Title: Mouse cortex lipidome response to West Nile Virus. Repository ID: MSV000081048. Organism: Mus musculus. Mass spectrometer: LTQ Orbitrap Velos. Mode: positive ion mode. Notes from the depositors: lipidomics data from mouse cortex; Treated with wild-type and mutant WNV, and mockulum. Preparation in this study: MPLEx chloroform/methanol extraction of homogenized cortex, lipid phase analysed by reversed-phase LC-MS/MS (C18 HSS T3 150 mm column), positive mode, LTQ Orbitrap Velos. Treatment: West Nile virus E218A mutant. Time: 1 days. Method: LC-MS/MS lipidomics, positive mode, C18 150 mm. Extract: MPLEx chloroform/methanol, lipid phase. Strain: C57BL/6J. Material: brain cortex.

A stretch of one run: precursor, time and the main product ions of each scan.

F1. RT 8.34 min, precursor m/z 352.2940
(128.9530, 22)
(130.1226, 7)
(159.0639, 8)
(180.0988, 8)
(205.0595, 8)
(234.0872, 7)
(270.2426, 8)
(282.1584, 9)
(316.1642, 13)
(334.1751, 100)

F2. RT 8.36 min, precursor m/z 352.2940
(226.0451, 5)
(275.1671, 6)
(289.0665, 8)
(294.2851, 9)
(307.1960, 16)
(316.2750, 3)
(320.3413, 3)
(324.0896, 5)
(334.1435, 100)
(335.1814, 24)

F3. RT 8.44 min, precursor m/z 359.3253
(210.0780, 3)
(240.1383, 15)
(278.2569, 3)
(294.2415, 2)
(296.1589, 19)
(312.9249, 3)
(314.1885, 100)
(315.0270, 2)
(341.1753, 14)
(342.2458, 8)

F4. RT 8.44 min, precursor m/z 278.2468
(95.0852, 5)
(109.1009, 5)
(123.1164, 6)
(135.1164, 5)
(137.1320, 5)
(149.1319, 6)
(163.1476, 7)
(243.2104, 22)
(261.2209, 56)
(278.2493, 100)

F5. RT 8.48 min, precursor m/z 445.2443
(359.8770, 8)
(382.4453, 6)
(387.2237, 7)
(400.2922, 12)
(401.2027, 6)
(409.2217, 8)
(413.1772, 27)
(427.2724, 100)
(428.5008, 22)
(429.2596, 35)

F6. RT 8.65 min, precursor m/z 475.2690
(303.1465, 23)
(355.1578, 14)
(390.0408, 32)
(394.3557, 15)
(412.4287, 20)
(416.6641, 27)
(430.5124, 30)
(440.4825, 12)
(457.2751, 100)
(458.3350, 41)

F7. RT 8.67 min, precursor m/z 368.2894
(128.9528, 100)
(153.0212, 19)
(164.9293, 32)
(196.0121, 21)
(257.9100, 18)
(302.8576, 17)
(324.2990, 19)
(327.0767, 99)
(332.2234, 17)
(350.2389, 18)

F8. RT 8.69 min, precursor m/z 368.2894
(287.2735, 16)
(295.2267, 16)
(305.1498, 45)
(310.1156, 42)
(323.0226, 42)
(327.2302, 25)
(332.1134, 26)
(340.2281, 17)
(350.1979, 100)
(351.2232, 78)

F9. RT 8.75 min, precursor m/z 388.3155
(175.0149, 4)
(231.0775, 2)
(232.0804, 2)
(275.0669, 3)
(276.0706, 4)
(331.1293, 28)
(332.1328, 100)

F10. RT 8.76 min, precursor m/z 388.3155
(278.2299, 17)
(296.2426, 13)
(325.1785, 3)
(331.1366, 30)
(332.0891, 100)
(343.1947, 36)

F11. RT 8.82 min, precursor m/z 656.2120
(404.2816, 26)
(521.5975, 19)
(571.0005, 39)
(593.4174, 31)
(596.1954, 43)
(610.4084, 21)
(611.3109, 100)
(612.1450, 23)
(638.3602, 22)
(639.1694, 30)

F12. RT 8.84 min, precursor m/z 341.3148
(128.9530, 27)
(170.0961, 5)
(179.0615, 6)
(206.0723, 27)
(234.9172, 6)
(258.0438, 100)
(259.0482, 6)
(287.1300, 5)
(323.1062, 18)
(324.9847, 3)

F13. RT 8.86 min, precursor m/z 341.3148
(84.0943, 7)
(206.0857, 14)
(258.0510, 71)
(267.2760, 10)
(278.3176, 8)
(296.0780, 9)
(297.0832, 9)
(305.2145, 8)
(323.1799, 100)
(324.1487, 27)

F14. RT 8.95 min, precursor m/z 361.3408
(128.9531, 32)
(142.0222, 13)
(191.1177, 21)
(233.0802, 15)
(263.2380, 21)
(278.1298, 19)
(278.1895, 16)
(329.2300, 100)
(343.2698, 32)
(359.2364, 31)

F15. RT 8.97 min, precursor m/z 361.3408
(191.1300, 4)
(222.9766, 4)
(262.2005, 5)
(278.1019, 4)
(315.1772, 8)
(316.2096, 100)
(316.9713, 7)
(329.3086, 35)
(343.2876, 29)
(344.2649, 8)

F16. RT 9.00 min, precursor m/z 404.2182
(128.9528, 39)
(164.9189, 10)
(189.1385, 8)
(206.0733, 20)
(234.9171, 17)
(321.1713, 100)
(340.9134, 10)
(381.4325, 8)
(386.1432, 49)
(387.2171, 50)

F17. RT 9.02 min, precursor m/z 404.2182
(203.9842, 11)
(259.2097, 10)
(319.1699, 20)
(321.2708, 16)
(341.0730, 45)
(346.0951, 17)
(359.2797, 15)
(359.9248, 13)
(386.2293, 100)
(387.2170, 67)

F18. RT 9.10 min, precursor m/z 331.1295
(82.9933, 10)
(101.0819, 4)
(174.9670, 59)
(181.0566, 9)
(227.0733, 11)
(231.0293, 42)
(253.0316, 10)
(255.0518, 6)
(275.0694, 100)
(313.1379, 13)

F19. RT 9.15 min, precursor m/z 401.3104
(233.1315, 6)
(236.2105, 7)
(268.1399, 5)
(301.1530, 8)
(316.1902, 5)
(342.9859, 9)
(345.3068, 5)
(365.2603, 18)
(383.2691, 100)
(384.1392, 9)

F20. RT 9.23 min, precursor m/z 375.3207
(155.0941, 17)
(172.1557, 88)
(221.1735, 8)
(233.0981, 11)
(270.3317, 8)
(277.2242, 7)
(330.3137, 100)
(347.0247, 6)
(357.2637, 43)
(358.1966, 11)

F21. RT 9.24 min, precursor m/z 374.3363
(128.9530, 39)
(188.9171, 9)
(219.9700, 9)
(221.1079, 11)
(255.2314, 30)
(278.9063, 9)
(336.2535, 14)
(356.2771, 10)
(357.1831, 13)
(374.3410, 100)

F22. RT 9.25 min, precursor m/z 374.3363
(209.1503, 20)
(255.2260, 52)
(292.0939, 20)
(302.2130, 19)
(311.2118, 25)
(316.2929, 31)
(329.2669, 77)
(342.2763, 39)
(356.1663, 100)
(357.2429, 37)

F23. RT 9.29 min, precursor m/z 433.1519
(216.0471, 10)
(244.9514, 19)
(279.0518, 13)
(280.0437, 33)
(321.0048, 32)
(321.9812, 32)
(377.0687, 42)
(378.0718, 100)
(389.1860, 30)
(433.1526, 36)

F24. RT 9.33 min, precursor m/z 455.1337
(363.4474, 29)
(375.1913, 67)
(391.2104, 34)
(395.2664, 48)
(409.3335, 99)
(410.2203, 24)
(423.3848, 33)
(436.6733, 55)
(437.3490, 100)
(438.3211, 20)

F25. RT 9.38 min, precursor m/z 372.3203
(129.0074, 16)
(259.2355, 37)
(260.1646, 57)
(309.1888, 22)
(314.1648, 13)
(327.0729, 100)
(336.2021, 28)
(354.2081, 32)
(355.3646, 37)
(356.0573, 59)

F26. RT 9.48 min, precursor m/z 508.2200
(232.0160, 4)
(266.3168, 4)
(275.0606, 3)
(294.0859, 3)
(294.1058, 3)
(351.0401, 5)
(407.1002, 100)
(463.1614, 23)

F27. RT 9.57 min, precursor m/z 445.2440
(316.2021, 8)
(318.9978, 6)
(360.2583, 45)
(382.9796, 6)
(385.1268, 6)
(399.2940, 6)
(401.0175, 5)
(426.3850, 4)
(427.3196, 34)
(429.1509, 100)

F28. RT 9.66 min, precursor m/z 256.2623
(172.1243, 5)
(186.1625, 4)
(196.0736, 5)
(200.1655, 4)
(203.2587, 5)
(210.1246, 6)
(220.0513, 14)
(221.1558, 24)
(238.0983, 61)
(239.0964, 100)

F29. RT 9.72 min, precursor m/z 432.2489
(98.9839, 86)
(128.9533, 2)
(164.9204, 2)
(208.9524, 15)
(209.9558, 3)
(210.9494, 17)
(322.9174, 2)
(331.1293, 100)
(349.2027, 3)
(387.1916, 98)

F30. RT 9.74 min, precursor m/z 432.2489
(211.0112, 2)
(318.9656, 4)
(319.8441, 4)
(320.9464, 22)
(321.9707, 11)
(322.9100, 12)
(369.3256, 2)
(387.1328, 100)
(414.2283, 8)
(415.2802, 6)

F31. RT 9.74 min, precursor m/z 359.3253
(128.9532, 100)
(206.0717, 24)
(261.2190, 55)
(274.9098, 48)
(279.2300, 86)
(291.2395, 37)
(296.2570, 78)
(341.1766, 31)
(341.3226, 27)
(342.2371, 62)

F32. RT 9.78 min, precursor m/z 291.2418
(170.0783, 29)
(206.0228, 100)
(207.1373, 10)
(208.0726, 52)
(217.1958, 13)
(233.1086, 15)
(245.2237, 8)
(256.2790, 10)
(273.2113, 65)
(274.1084, 78)

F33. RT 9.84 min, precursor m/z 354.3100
(103.0635, 100)
(175.0301, 99)
(309.1744, 5)
(337.2387, 54)

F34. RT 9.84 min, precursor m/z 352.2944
(128.9528, 100)
(152.0663, 44)
(159.0660, 28)
(166.0825, 24)
(202.9646, 17)
(270.2426, 24)
(277.2212, 24)
(282.1592, 18)
(292.2191, 16)
(335.2911, 23)

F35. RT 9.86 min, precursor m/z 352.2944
(166.0589, 13)
(210.1108, 11)
(266.7111, 22)
(289.2132, 22)
(292.2509, 9)
(294.3305, 35)
(296.1263, 13)
(307.2108, 34)
(334.1068, 32)
(335.3163, 100)

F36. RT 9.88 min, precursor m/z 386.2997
(185.1773, 5)
(199.1623, 6)
(224.1199, 3)
(276.3013, 4)
(293.2604, 6)
(294.2707, 3)
(323.2459, 6)
(341.1681, 100)
(368.2540, 13)
(369.2454, 15)

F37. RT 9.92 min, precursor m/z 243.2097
(131.0237, 17)
(145.0764, 43)
(159.1441, 34)
(161.1602, 29)
(173.1246, 100)
(175.1524, 18)
(187.1952, 74)
(201.0535, 28)
(215.1419, 35)
(225.1322, 21)

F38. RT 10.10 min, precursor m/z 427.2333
(111.0284, 6)
(129.0156, 16)
(141.1483, 2)
(269.1399, 100)
(287.1991, 22)
(381.2547, 2)
(409.3083, 6)

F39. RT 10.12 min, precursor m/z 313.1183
(83.1133, 33)
(129.0001, 10)
(149.0402, 12)
(174.9968, 13)
(183.1057, 11)
(205.0264, 47)
(226.8897, 10)
(256.9634, 100)
(295.2384, 52)
(296.2185, 21)

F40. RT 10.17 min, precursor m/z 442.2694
(270.3092, 23)
(323.2613, 76)
(357.1128, 66)
(360.2423, 31)
(379.2981, 52)
(382.1502, 36)
(384.1745, 27)
(397.2689, 54)
(424.2740, 100)
(425.3392, 77)

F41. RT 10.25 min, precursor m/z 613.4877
(318.1658, 26)
(355.1122, 29)
(356.0740, 68)
(357.0774, 37)
(358.0860, 58)
(527.3154, 33)
(577.5240, 52)
(580.0552, 10)
(595.4446, 100)
(596.4012, 12)

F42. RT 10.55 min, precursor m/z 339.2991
(226.9770, 70)
(267.2478, 40)
(277.1332, 26)
(279.1917, 49)
(279.8630, 36)
(282.1110, 33)
(294.3004, 29)
(310.1488, 36)
(321.2198, 100)
(322.2008, 78)

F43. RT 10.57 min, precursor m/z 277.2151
(165.1031, 27)
(179.1684, 47)
(182.1258, 22)
(207.1557, 19)
(231.2475, 26)
(243.2359, 76)
(249.1900, 20)
(259.2391, 100)
(260.2390, 36)
(261.2651, 58)

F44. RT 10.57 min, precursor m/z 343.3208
(143.0108, 51)
(224.9035, 19)
(235.0970, 24)
(325.2139, 100)
(326.9799, 26)

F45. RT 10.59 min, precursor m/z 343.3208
(231.1140, 7)
(243.0926, 8)
(271.3195, 4)
(278.2683, 10)
(279.2448, 33)
(280.2513, 100)
(294.2027, 5)
(298.2338, 14)
(325.1426, 49)
(326.3134, 6)

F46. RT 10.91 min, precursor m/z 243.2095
(131.0315, 23)
(145.0234, 28)
(147.1059, 35)
(159.0439, 49)
(161.1751, 40)
(173.1599, 100)
(175.1455, 18)
(187.0579, 59)
(201.1345, 39)
(215.1862, 38)

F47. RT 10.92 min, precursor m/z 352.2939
(265.1058, 18)
(270.2861, 11)
(289.1834, 13)
(292.3117, 12)
(294.2621, 42)
(296.3295, 18)
(316.1504, 14)
(317.2296, 18)
(334.2996, 54)
(335.2990, 100)

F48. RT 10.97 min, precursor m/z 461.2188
(109.0406, 1)
(128.9530, 15)
(164.9198, 4)
(165.0304, 12)
(241.0619, 3)
(297.1234, 6)
(353.1859, 53)
(405.1572, 21)
(427.3215, 2)
(461.2195, 100)

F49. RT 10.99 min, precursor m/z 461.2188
(164.8469, 5)
(289.2091, 4)
(303.1857, 6)
(321.0452, 5)
(353.1602, 100)
(405.1478, 91)
(416.2698, 5)
(417.2086, 5)
(443.1545, 25)
(444.4133, 26)

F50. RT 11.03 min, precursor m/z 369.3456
(95.0853, 3)
(95.1169, 3)
(128.9523, 3)
(149.0448, 3)
(227.0461, 12)
(261.0666, 3)
(313.1177, 11)
(327.0768, 100)
(328.0815, 9)
(369.3510, 13)

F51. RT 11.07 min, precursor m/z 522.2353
(316.2517, 8)
(318.2998, 4)
(449.1290, 100)
(462.2938, 5)
(466.2289, 15)
(478.2160, 6)
(495.2814, 5)
(504.2687, 46)
(505.2344, 59)
(513.5930, 6)

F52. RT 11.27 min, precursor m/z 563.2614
(477.7859, 27)
(478.7940, 23)
(487.0243, 18)
(503.3010, 67)
(505.1453, 19)
(518.4688, 31)
(519.3564, 19)
(531.0367, 15)
(545.3527, 44)
(546.2156, 100)

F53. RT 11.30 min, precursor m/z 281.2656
(180.1170, 3)
(222.1379, 3)
(245.1931, 7)
(246.1664, 43)
(263.1594, 15)
(264.1897, 100)

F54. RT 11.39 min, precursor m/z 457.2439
(156.1296, 37)
(157.0865, 19)
(222.1622, 17)
(371.3825, 17)
(398.9808, 50)
(412.7881, 19)
(413.3951, 15)
(415.1483, 17)
(439.2979, 100)
(440.1674, 28)

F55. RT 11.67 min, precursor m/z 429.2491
(98.9839, 100)
(149.0443, 6)
(208.9523, 52)
(233.0832, 6)
(318.9214, 7)
(341.0164, 9)
(359.0270, 15)

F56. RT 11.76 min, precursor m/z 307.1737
(151.1280, 3)
(170.1937, 3)
(191.1458, 3)
(206.0489, 3)
(207.1897, 2)
(208.0502, 27)
(224.1248, 30)
(247.1221, 4)
(289.2856, 20)
(290.2266, 100)

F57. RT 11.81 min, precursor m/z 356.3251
(249.1817, 18)
(267.0417, 14)
(269.2762, 10)
(296.0011, 10)
(298.8850, 20)
(311.2083, 100)
(318.3076, 61)
(325.3683, 14)
(338.2863, 29)
(339.3192, 64)

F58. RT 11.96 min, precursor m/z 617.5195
(355.2450, 56)
(457.4403, 38)
(519.5351, 34)
(530.1895, 44)
(532.2441, 98)
(554.5232, 42)
(559.2217, 52)
(599.6169, 100)
(600.4708, 86)
(608.6191, 58)

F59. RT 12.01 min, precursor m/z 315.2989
(175.0148, 100)
(229.0631, 4)
(231.0772, 54)
(235.2033, 4)
(241.0627, 3)
(257.8857, 4)
(259.0721, 38)
(269.1902, 3)
(270.2421, 3)
(297.1823, 5)

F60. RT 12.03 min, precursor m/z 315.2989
(175.0480, 14)
(187.1133, 5)
(231.0916, 18)
(241.1851, 4)
(255.2770, 3)
(259.0413, 20)
(270.1814, 100)
(283.2577, 3)
(297.2093, 16)
(298.3071, 3)

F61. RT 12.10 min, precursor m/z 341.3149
(251.1261, 16)
(267.1411, 12)
(278.2038, 13)
(281.2713, 7)
(293.1964, 6)
(296.2090, 100)
(297.2421, 7)
(306.2359, 4)
(323.1411, 28)
(324.2346, 28)

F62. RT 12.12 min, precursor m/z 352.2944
(128.9531, 100)
(130.0860, 21)
(193.0634, 31)
(194.0679, 39)
(197.7910, 19)
(215.9041, 17)
(270.2419, 83)
(278.0879, 62)
(282.1586, 48)
(282.9765, 17)

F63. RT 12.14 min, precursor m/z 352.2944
(129.0473, 16)
(173.2187, 15)
(278.0728, 55)
(289.1530, 36)
(292.1765, 18)
(294.1752, 35)
(296.2158, 24)
(307.2223, 21)
(334.0608, 100)
(335.2111, 67)

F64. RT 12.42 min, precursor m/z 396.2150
(128.9533, 5)
(172.1113, 7)
(193.0641, 37)
(233.0586, 8)
(249.0893, 4)
(259.0744, 8)
(277.0849, 100)
(318.2089, 25)
(336.2203, 9)
(378.2304, 12)

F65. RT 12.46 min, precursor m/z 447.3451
(141.1056, 45)
(241.0315, 28)
(289.0613, 100)
(307.2501, 28)
(387.4128, 10)
(402.3490, 8)
(415.2681, 10)
(429.2619, 46)
(430.3852, 27)
(431.1481, 38)

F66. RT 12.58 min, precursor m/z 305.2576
(163.1483, 6)
(170.1347, 10)
(206.1041, 39)
(222.1185, 8)
(231.1243, 6)
(245.1145, 10)
(261.0173, 6)
(270.2848, 5)
(287.2431, 44)
(288.1661, 100)

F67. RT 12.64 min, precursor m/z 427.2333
(111.0305, 4)
(129.0016, 18)
(141.1461, 3)
(269.1508, 100)
(287.1440, 29)
(342.2203, 32)
(382.3598, 2)
(409.2500, 6)

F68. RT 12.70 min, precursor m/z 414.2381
(269.2308, 22)
(313.1005, 25)
(314.1105, 21)
(336.2480, 93)
(351.3271, 33)
(352.2138, 52)
(354.2522, 62)
(369.2038, 87)
(396.2417, 100)
(397.2449, 23)

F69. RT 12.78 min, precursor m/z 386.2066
(313.0389, 57)
(314.1811, 12)
(341.1181, 6)
(367.3358, 3)
(368.4241, 22)
(369.1383, 100)

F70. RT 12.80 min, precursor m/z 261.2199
(95.1126, 4)
(135.1443, 4)
(149.1291, 12)
(153.1107, 5)
(163.1405, 11)
(173.1280, 10)
(177.1982, 13)
(201.2170, 4)
(233.1695, 23)
(243.2078, 100)

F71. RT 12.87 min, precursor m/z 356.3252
(227.1294, 24)
(284.2387, 41)
(286.3241, 21)
(310.6632, 24)
(318.3138, 47)
(320.2767, 19)
(321.2931, 22)
(338.2976, 100)
(339.1122, 38)
(340.0182, 20)

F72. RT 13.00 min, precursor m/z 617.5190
(320.2376, 100)
(417.3047, 9)
(437.3355, 25)
(532.0982, 12)
(557.3170, 9)
(562.6480, 7)
(573.3312, 14)
(581.5184, 67)
(599.5565, 72)
(600.4769, 25)

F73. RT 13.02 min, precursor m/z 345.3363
(108.0438, 21)
(131.8915, 14)
(167.9070, 11)
(182.0704, 14)
(182.8637, 12)
(232.1302, 27)
(246.1449, 100)
(282.2771, 16)
(298.2139, 44)
(335.9778, 16)

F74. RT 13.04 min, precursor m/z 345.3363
(246.1861, 2)
(280.3093, 9)
(281.2495, 27)
(282.2435, 100)
(298.2667, 5)
(327.3070, 11)
(328.2583, 4)

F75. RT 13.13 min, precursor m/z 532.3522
(319.1088, 4)
(375.1707, 100)
(431.2334, 81)
(487.2958, 30)
(532.3533, 5)

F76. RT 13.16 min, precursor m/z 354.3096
(175.0433, 100)
(207.1398, 22)
(239.1245, 15)
(267.1391, 75)
(276.0382, 14)
(281.2458, 22)
(284.0960, 14)
(318.2711, 72)
(336.3657, 16)
(337.2532, 89)

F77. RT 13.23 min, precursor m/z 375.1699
(263.0459, 47)
(319.1084, 100)
(375.1707, 54)

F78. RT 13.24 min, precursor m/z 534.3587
(320.1101, 5)
(375.1717, 16)
(376.1737, 80)
(377.1769, 99)
(431.2307, 4)
(432.2367, 49)
(433.2397, 100)
(488.3007, 6)
(489.3021, 44)
(534.3561, 8)

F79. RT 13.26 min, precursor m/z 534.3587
(432.2697, 8)
(433.2411, 18)
(488.3677, 16)
(489.3142, 100)

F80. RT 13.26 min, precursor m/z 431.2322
(98.9840, 100)
(208.9524, 13)
(210.9494, 6)
(233.0833, 7)
(263.0460, 8)
(319.1084, 27)
(375.1707, 29)

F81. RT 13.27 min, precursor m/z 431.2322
(208.8993, 5)
(318.9093, 21)
(320.9056, 43)
(375.1360, 100)

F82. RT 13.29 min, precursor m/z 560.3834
(404.3566, 23)
(431.3492, 14)
(447.1153, 19)
(476.0185, 28)
(478.9111, 25)
(511.1830, 15)
(515.4302, 33)
(516.3516, 70)
(543.4172, 100)
(552.8620, 15)

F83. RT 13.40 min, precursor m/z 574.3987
(389.4694, 12)
(431.2617, 16)
(487.2598, 100)
(511.3374, 13)
(516.3912, 21)
(528.3326, 14)
(529.4991, 88)
(556.3582, 46)
(557.3109, 34)
(566.4597, 16)

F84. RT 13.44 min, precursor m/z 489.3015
(319.1080, 4)
(320.1120, 15)
(321.1140, 16)
(375.1726, 8)
(376.1737, 63)
(377.1767, 100)
(432.2374, 3)
(433.2394, 16)

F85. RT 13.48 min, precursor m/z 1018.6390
(531.2394, 100)
(532.2567, 77)
(647.3241, 7)
(843.5444, 6)
(931.6277, 6)
(934.2603, 13)
(958.5194, 6)
(960.0469, 5)
(976.5029, 6)
(1000.8748, 13)

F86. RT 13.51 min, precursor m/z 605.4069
(137.0794, 3)
(265.2224, 18)
(545.3165, 4)
(546.3737, 22)
(547.4338, 100)
(548.9489, 5)
(549.8864, 3)
(587.5446, 11)
(588.3963, 7)
(589.2397, 3)

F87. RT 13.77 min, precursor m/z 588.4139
(487.3273, 30)
(503.0237, 28)
(527.2983, 17)
(530.5474, 16)
(531.3444, 89)
(543.4374, 37)
(552.5705, 17)
(553.2565, 47)
(570.3300, 100)
(571.3878, 78)

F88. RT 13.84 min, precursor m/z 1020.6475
(532.3138, 49)
(533.3223, 67)
(534.3472, 35)
(919.0333, 24)
(935.4874, 100)
(936.9067, 21)
(959.5771, 31)
(985.8516, 23)
(994.6292, 21)
(1002.7887, 22)

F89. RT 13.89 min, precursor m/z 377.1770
(263.0457, 17)
(264.0490, 65)
(265.0512, 81)
(319.1080, 3)
(320.1115, 38)
(321.1142, 100)
(377.1767, 30)

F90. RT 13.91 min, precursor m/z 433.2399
(98.9839, 100)
(208.9523, 20)
(210.9494, 26)
(212.9458, 3)
(225.0954, 3)
(244.9967, 4)
(320.9181, 5)
(322.9146, 3)
(377.0889, 4)
(377.1767, 4)

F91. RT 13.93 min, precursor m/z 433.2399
(319.0313, 3)
(320.8843, 12)
(322.9792, 5)
(375.1571, 4)
(376.1890, 26)
(377.1891, 100)

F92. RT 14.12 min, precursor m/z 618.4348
(291.2829, 12)
(447.3976, 7)
(531.1108, 8)
(532.6085, 9)
(533.4340, 17)
(555.3842, 6)
(558.2326, 6)
(559.3251, 55)
(573.3725, 100)
(600.2751, 17)

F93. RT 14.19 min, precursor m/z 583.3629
(473.2352, 37)
(498.3328, 37)
(507.5106, 33)
(509.3165, 45)
(525.3294, 100)
(537.5265, 23)
(538.6589, 32)
(549.1870, 32)
(565.4576, 80)
(566.3984, 42)

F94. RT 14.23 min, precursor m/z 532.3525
(320.1117, 3)
(375.1708, 50)
(376.1741, 100)
(431.2338, 21)
(432.2368, 92)
(487.2942, 3)
(488.2997, 37)

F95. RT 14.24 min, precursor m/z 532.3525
(431.2303, 6)
(432.2226, 20)
(487.4530, 13)
(488.3032, 100)

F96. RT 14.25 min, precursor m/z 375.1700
(263.0458, 49)
(319.1082, 100)
(375.1706, 55)

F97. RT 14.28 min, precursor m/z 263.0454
(81.0768, 5)
(151.1427, 7)
(161.1975, 3)
(165.1227, 3)
(175.1048, 8)
(178.1733, 3)
(181.2148, 3)
(218.9366, 7)
(244.2166, 8)
(245.2032, 100)

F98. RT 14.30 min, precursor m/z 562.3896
(361.6515, 26)
(388.4723, 21)
(431.3487, 22)
(441.5361, 23)
(477.1429, 26)
(486.3117, 31)
(487.3956, 52)
(502.4499, 33)
(517.3350, 80)
(545.2628, 100)

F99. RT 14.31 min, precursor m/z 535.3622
(321.1161, 4)
(376.1736, 32)
(377.1768, 83)
(378.1786, 76)
(432.2371, 12)
(433.2397, 58)
(434.2418, 100)
(489.2994, 9)
(490.3038, 45)
(535.3635, 11)

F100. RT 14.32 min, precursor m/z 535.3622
(432.1031, 2)
(433.1638, 10)
(434.3001, 14)
(489.2827, 22)
(490.2720, 100)
(491.1542, 2)

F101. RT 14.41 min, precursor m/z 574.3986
(335.3176, 9)
(389.3685, 28)
(403.2830, 14)
(431.4097, 7)
(433.2430, 14)
(487.4264, 62)
(516.4048, 15)
(529.3953, 100)
(531.9801, 9)
(556.4432, 23)

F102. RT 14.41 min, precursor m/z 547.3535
(133.0859, 31)
(152.9909, 12)
(171.0063, 13)
(184.0725, 100)
(185.0764, 30)
(186.0771, 54)
(195.8457, 14)
(306.8408, 12)
(375.1513, 21)
(414.2246, 13)

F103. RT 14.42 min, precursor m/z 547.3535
(184.0019, 23)
(186.1967, 6)
(221.2809, 7)
(439.3684, 6)
(487.2152, 21)
(488.3470, 18)
(512.4296, 6)
(529.3277, 64)
(530.4904, 100)
(538.8270, 9)

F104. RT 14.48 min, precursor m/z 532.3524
(319.1082, 4)
(375.1706, 100)
(431.2332, 83)
(487.2956, 30)
(532.3530, 5)

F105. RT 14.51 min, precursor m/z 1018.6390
(531.2563, 100)
(532.3245, 67)
(775.6359, 4)
(931.6429, 7)
(933.1099, 7)
(934.0636, 6)
(939.6986, 6)
(975.0074, 4)
(996.5734, 4)
(1000.7336, 4)

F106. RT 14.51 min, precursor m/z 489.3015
(319.1088, 5)
(320.1113, 20)
(321.1141, 19)
(375.1699, 10)
(376.1739, 60)
(377.1768, 100)
(432.2411, 3)
(433.2404, 9)

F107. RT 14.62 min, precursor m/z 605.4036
(265.2412, 10)
(267.1967, 2)
(544.0782, 11)
(545.2436, 4)
(546.3032, 14)
(547.3438, 100)
(549.3251, 3)
(569.4984, 2)
(587.2720, 13)

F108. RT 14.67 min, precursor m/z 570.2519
(104.1068, 12)
(167.9792, 31)
(184.0728, 26)
(185.0764, 6)
(185.9897, 11)
(227.1999, 5)
(373.2102, 4)
(509.2027, 41)
(527.2126, 12)
(570.2548, 100)

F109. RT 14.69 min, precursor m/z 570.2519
(167.9656, 3)
(183.9947, 8)
(185.0521, 2)
(385.2108, 4)
(509.2169, 100)
(510.2618, 4)
(551.3665, 50)
(552.3160, 18)
(553.4430, 7)

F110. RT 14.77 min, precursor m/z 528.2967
(356.3484, 31)
(386.2173, 47)
(387.3717, 100)
(398.1901, 15)
(467.2051, 15)
(479.5248, 18)
(490.4240, 15)
(501.8489, 11)
(510.2679, 45)
(511.1667, 18)

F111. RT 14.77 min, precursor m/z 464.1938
(96.1101, 26)
(128.9524, 52)
(161.0335, 27)
(171.1373, 100)
(275.0070, 76)
(324.6680, 29)
(352.0391, 34)
(357.2707, 28)
(408.1038, 76)
(408.1635, 37)

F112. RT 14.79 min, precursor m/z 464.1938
(298.1088, 30)
(366.0330, 15)
(374.2751, 14)
(379.0443, 27)
(379.8893, 15)
(400.4139, 23)
(408.1684, 100)
(445.4873, 22)
(446.4677, 36)
(447.1832, 24)

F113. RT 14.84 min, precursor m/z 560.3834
(320.9938, 17)
(388.3687, 17)
(419.2124, 22)
(435.3392, 52)
(447.1933, 18)
(515.3060, 76)
(525.4205, 20)
(541.3945, 35)
(542.4879, 64)
(543.4008, 100)

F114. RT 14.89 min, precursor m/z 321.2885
(98.9839, 18)
(127.0114, 5)
(170.0957, 10)
(180.1736, 11)
(208.0693, 45)
(238.1161, 53)
(264.0490, 37)
(265.0516, 100)
(304.1627, 80)
(304.2518, 8)

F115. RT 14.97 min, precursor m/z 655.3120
(181.0253, 9)
(283.1085, 10)
(313.1191, 28)
(369.1813, 44)
(487.1270, 11)
(509.2024, 13)
(543.1888, 100)
(570.2546, 59)
(599.2515, 95)
(655.3141, 31)

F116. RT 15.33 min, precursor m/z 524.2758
(226.2141, 5)
(383.3003, 10)
(401.3111, 20)
(415.1111, 7)
(463.2250, 11)
(469.3343, 5)
(481.2901, 100)
(482.3240, 17)
(506.2182, 10)
(508.2562, 6)

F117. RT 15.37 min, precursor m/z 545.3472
(184.0430, 9)
(185.0032, 5)
(315.2868, 3)
(485.2909, 22)
(486.1805, 8)
(487.4133, 20)
(501.3655, 4)
(505.2763, 6)
(528.4724, 37)
(529.4847, 100)

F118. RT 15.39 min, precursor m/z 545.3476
(104.1067, 51)
(184.0726, 100)
(185.0770, 12)
(316.3453, 5)
(319.0933, 5)
(374.1645, 5)
(375.1585, 21)
(376.1580, 12)
(431.2168, 8)
(532.3490, 9)
